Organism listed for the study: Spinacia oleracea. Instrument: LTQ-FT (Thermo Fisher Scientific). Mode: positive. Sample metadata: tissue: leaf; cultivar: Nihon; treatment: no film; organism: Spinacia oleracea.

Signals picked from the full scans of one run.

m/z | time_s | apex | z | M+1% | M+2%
1244.156 | 1745 | 8.9e3 | - | - | -
815.957 | 1745 | 8.4e3 | - | - | -
503.338 | 1745 | 8.0e3 | - | - | -
691.077 | 1747 | 2.2e4 | - | - | -
614.291 | 1747 | 2.1e4 | - | - | -
552.864 | 1747 | 2.0e4 | - | - | -
1025.725 | 1747 | 1.6e4 | 3 | 108 | -
394.904 | 1747 | 1.5e4 | - | - | -
308.001 | 1747 | 1.3e4 | - | - | -
309.998 | 1747 | 1.2e4 | - | - | -
679.370 | 1747 | 1.2e4 | 1 | 36 | -
460.720 | 1747 | 1.1e4 | - | - | -
999.481 | 1747 | 1.0e4 | - | - | -
653.794 | 1747 | 8.9e3 | - | - | -
867.438 | 1747 | 7.6e3 | - | - | -
702.276 | 1747 | 7.3e3 | - | - | -
807.626 | 1749 | 2.6e4 | - | - | -
808.793 | 1749 | 1.7e4 | - | - | -
969.952 | 1751 | 1.7e4 | - | - | -
692.966 | 1751 | 1.1e4 | - | - | -
692.823 | 1751 | 1.1e4 | - | - | -
378.030 | 1751 | 7.6e3 | - | - | -
808.959 | 1751 | 7.1e3 | - | - | -
1013.172 | 1753 | 2.8e4 | - | - | -
843.976 | 1753 | 2.2e4 | 1 | 85 | -
1012.770 | 1753 | 1.9e4 | - | - | -
691.060 | 1753 | 1.7e4 | - | - | -
970.152 | 1753 | 1.4e4 | - | - | -
394.898 | 1753 | 1.1e4 | - | - | -
381.036 | 1753 | 1.0e4 | - | - | -
723.838 | 1753 | 9.1e3 | - | - | -
810.624 | 1753 | 7.8e3 | 3 | 94 | -
539.595 | 1753 | 7.6e3 | 1 | 54 | -
359.735 | 1753 | 7.2e3 | - | - | -
1277.583 | 1755 | 2.2e4 | 1 | 86 | -
1013.373 | 1755 | 2.2e4 | - | - | -
541.282 | 1755 | 2.0e4 | - | - | -
789.772 | 1755 | 1.5e4 | - | - | -
394.894 | 1755 | 1.2e4 | - | - | -
1105.664 | 1755 | 1.2e4 | - | - | -
425.271 | 1755 | 1.1e4 | - | - | -
460.707 | 1755 | 1.1e4 | - | - | -
845.310 | 1755 | 8.7e3 | - | - | -
1294.611 | 1755 | 7.8e3 | - | - | -
897.488 | 1757 | 2.0e4 | - | - | -
1076.567 | 1757 | 1.5e4 | - | - | -
1382.071 | 1757 | 1.2e4 | - | - | -
439.357 | 1757 | 1.1e4 | - | - | -
1059.540 | 1757 | 1.0e4 | - | - | -
236.184 | 1759 | 2.2e4 | - | - | -
1013.574 | 1759 | 1.6e4 | - | - | -
1012.568 | 1759 | 8.7e3 | - | - | -
382.030 | 1759 | 8.5e3 | - | - | -
1192.579 | 1761 | 1.8e4 | - | - | -
1013.499 | 1761 | 1.7e4 | - | - | -
381.036 | 1761 | 9.1e3 | - | - | -
266.233 | 1761 | 7.2e3 | - | - | -
691.090 | 1763 | 1.9e4 | - | - | -
552.876 | 1763 | 1.6e4 | - | - | -
394.912 | 1763 | 1.2e4 | - | - | -
425.289 | 1763 | 1.0e4 | - | - | -
789.794 | 1765 | 1.4e4 | - | - | -
552.864 | 1765 | 1.3e4 | - | - | -
921.422 | 1765 | 9.2e3 | - | - | -
425.281 | 1765 | 7.9e3 | - | - | -
249.206 | 1765 | 7.1e3 | - | - | -
541.615 | 1767 | 9.5e3 | - | - | -
691.041 | 1771 | 1.7e4 | - | - | -
378.030 | 1771 | 7.9e3 | - | - | -
607.131 | 1773 | 2.2e4 | 1 | 25 | -
552.836 | 1773 | 1.4e4 | - | - | -
394.884 | 1773 | 1.0e4 | - | - | -
405.207 | 1773 | 9.0e3 | - | - | -
460.697 | 1773 | 8.8e3 | - | - | -
425.260 | 1773 | 8.6e3 | - | - | -
614.259 | 1774 | 1.5e4 | - | - | -
552.827 | 1774 | 1.4e4 | - | - | -
502.578 | 1774 | 9.8e3 | - | - | -
333.061 | 1776 | 8.5e3 | - | - | -
691.028 | 1778 | 1.8e4 | - | - | -
789.737 | 1778 | 1.4e4 | - | - | -
425.251 | 1778 | 1.1e4 | - | - | -
394.877 | 1778 | 1.1e4 | - | - | -
502.567 | 1778 | 1.0e4 | - | - | -
521.094 | 1778 | 9.1e3 | - | - | -
368.553 | 1778 | 8.4e3 | - | - | -
304.640 | 1778 | 7.1e3 | - | - | -
541.282 | 1780 | 2.1e4 | - | - | -
309.998 | 1780 | 1.1e4 | - | - | -
236.184 | 1782 | 2.3e4 | - | - | -
425.267 | 1782 | 1.1e4 | - | - | -
812.420 | 1784 | 1.1e4 | - | - | -
691.052 | 1786 | 1.7e4 | - | - | -
789.764 | 1786 | 1.4e4 | - | - | -
552.843 | 1786 | 1.3e4 | - | - | -
1382.052 | 1786 | 1.0e4 | - | - | -
921.386 | 1786 | 9.5e3 | - | - | -
502.586 | 1787 | 1.1e4 | - | - | -
460.705 | 1787 | 9.1e3 | - | - | -
236.184 | 1789 | 2.2e4 | - | - | -
552.854 | 1789 | 1.4e4 | - | - | -
691.033 | 1791 | 1.2e4 | - | - | -
1105.633 | 1791 | 7.0e3 | - | - | -
551.854 | 1793 | 1.2e4 | - | - | -
502.596 | 1793 | 1.1e4 | - | - | -
691.086 | 1795 | 1.0e4 | - | - | -
691.065 | 1797 | 1.8e4 | - | - | -
460.713 | 1797 | 1.0e4 | - | - | -
425.273 | 1797 | 9.6e3 | - | - | -
677.283 | 1797 | 8.8e3 | - | - | -
368.572 | 1797 | 7.9e3 | - | - | -
539.602 | 1797 | 7.3e3 | - | - | -
308.001 | 1800 | 1.1e4 | - | - | -
541.282 | 1802 | 1.9e4 | - | - | -
309.998 | 1804 | 1.3e4 | - | - | -
809.397 | 1804 | 9.4e3 | - | - | -
382.030 | 1804 | 8.8e3 | - | - | -
378.030 | 1804 | 8.4e3 | - | - | -
663.304 | 1806 | 1.8e4 | - | - | -
691.077 | 1806 | 1.7e4 | - | - | -
810.387 | 1806 | 1.7e4 | - | - | -
679.299 | 1806 | 1.6e4 | - | - | -
614.294 | 1806 | 1.4e4 | - | - | -
552.868 | 1806 | 1.2e4 | - | - | -
789.794 | 1806 | 1.2e4 | - | - | -
425.284 | 1806 | 9.4e3 | - | - | -
460.725 | 1806 | 7.9e3 | - | - | -
502.608 | 1806 | 7.8e3 | - | - | -
394.908 | 1806 | 7.8e3 | - | - | -
236.184 | 1808 | 2.5e4 | - | - | -
1045.166 | 1808 | 1.9e4 | - | - | -
1044.766 | 1808 | 1.3e4 | 1 | 59 | -
1044.564 | 1808 | 9.8e3 | - | - | -
1044.967 | 1810 | 1.8e4 | - | - | -
691.049 | 1810 | 1.5e4 | - | - | -
789.769 | 1810 | 1.3e4 | - | - | -
1307.433 | 1810 | 7.7e3 | 1 | 61 | -
1155.845 | 1811 | 1.9e4 | 3 | 169 | -
691.054 | 1811 | 1.8e4 | - | - | -
1045.367 | 1811 | 1.6e4 | - | - | -
349.578 | 1811 | 1.3e4 | - | - | -
974.535 | 1811 | 1.2e4 | - | - | -
501.146 | 1811 | 1.1e4 | - | - | -
1382.063 | 1811 | 1.0e4 | - | - | -
309.998 | 1811 | 9.9e3 | - | - | -
394.898 | 1813 | 1.1e4 | - | - | -
311.222 | 1813 | 1.1e4 | - | - | -
346.259 | 1813 | 7.0e3 | - | - | -
541.282 | 1815 | 2.0e4 | - | - | -
614.280 | 1815 | 1.8e4 | - | - | -
789.783 | 1815 | 1.5e4 | - | - | -
394.894 | 1815 | 1.3e4 | - | - | -
1105.665 | 1815 | 1.1e4 | - | - | -
552.859 | 1817 | 1.5e4 | - | - | -
1382.089 | 1817 | 1.1e4 | - | - | -
502.599 | 1817 | 1.1e4 | - | - | -
425.277 | 1817 | 1.0e4 | - | - | -
1105.684 | 1817 | 1.0e4 | - | - | -
921.410 | 1817 | 1.0e4 | - | - | -
1045.567 | 1817 | 8.7e3 | - | - | -
547.146 | 1819 | 1.4e4 | - | - | -
394.901 | 1819 | 1.2e4 | - | - | -
460.717 | 1819 | 1.1e4 | - | - | -
368.576 | 1819 | 8.1e3 | - | - | -
308.001 | 1821 | 1.2e4 | - | - | -
1294.610 | 1823 | 1.4e4 | 1 | 48 | -
789.772 | 1823 | 1.2e4 | - | - | -
541.282 | 1825 | 2.3e4 | - | - | -
614.246 | 1825 | 1.3e4 | - | - | -
309.998 | 1825 | 1.3e4 | - | - | -
552.821 | 1825 | 1.0e4 | - | - | -
1105.613 | 1825 | 1.0e4 | - | - | -
394.878 | 1825 | 8.5e3 | - | - | -
614.231 | 1825 | 8.2e3 | - | - | -
266.233 | 1825 | 7.9e3 | - | - | -
425.252 | 1825 | 7.1e3 | - | - | -
818.414 | 1826 | 1.1e4 | - | - | -
460.693 | 1826 | 8.1e3 | - | - | -
347.076 | 1828 | 2.6e4 | 1 | 23 | -
1105.680 | 1828 | 9.9e3 | - | - | -
460.711 | 1828 | 9.0e3 | - | - | -
669.146 | 1830 | 2.4e4 | 1 | 28 | -
614.254 | 1830 | 1.5e4 | - | - | -
552.831 | 1830 | 1.2e4 | - | - | -
921.376 | 1830 | 9.2e3 | - | - | -
425.257 | 1830 | 7.6e3 | - | - | -
460.698 | 1832 | 7.1e3 | - | - | -
394.885 | 1834 | 7.2e3 | - | - | -
304.640 | 1836 | 8.7e3 | - | - | -
351.120 | 1836 | 7.6e3 | - | - | -
382.030 | 1837 | 8.3e3 | - | - | -
552.868 | 1837 | 7.0e3 | - | - | -
812.420 | 1841 | 1.5e4 | - | - | -
309.998 | 1841 | 9.1e3 | - | - | -
541.282 | 1843 | 2.6e4 | - | - | -
1145.542 | 1843 | 9.8e3 | 1 | 56 | -
691.042 | 1845 | 1.6e4 | - | - | -
789.757 | 1845 | 1.2e4 | - | - | -
552.839 | 1845 | 1.2e4 | - | - | -
394.887 | 1845 | 1.0e4 | - | - | -
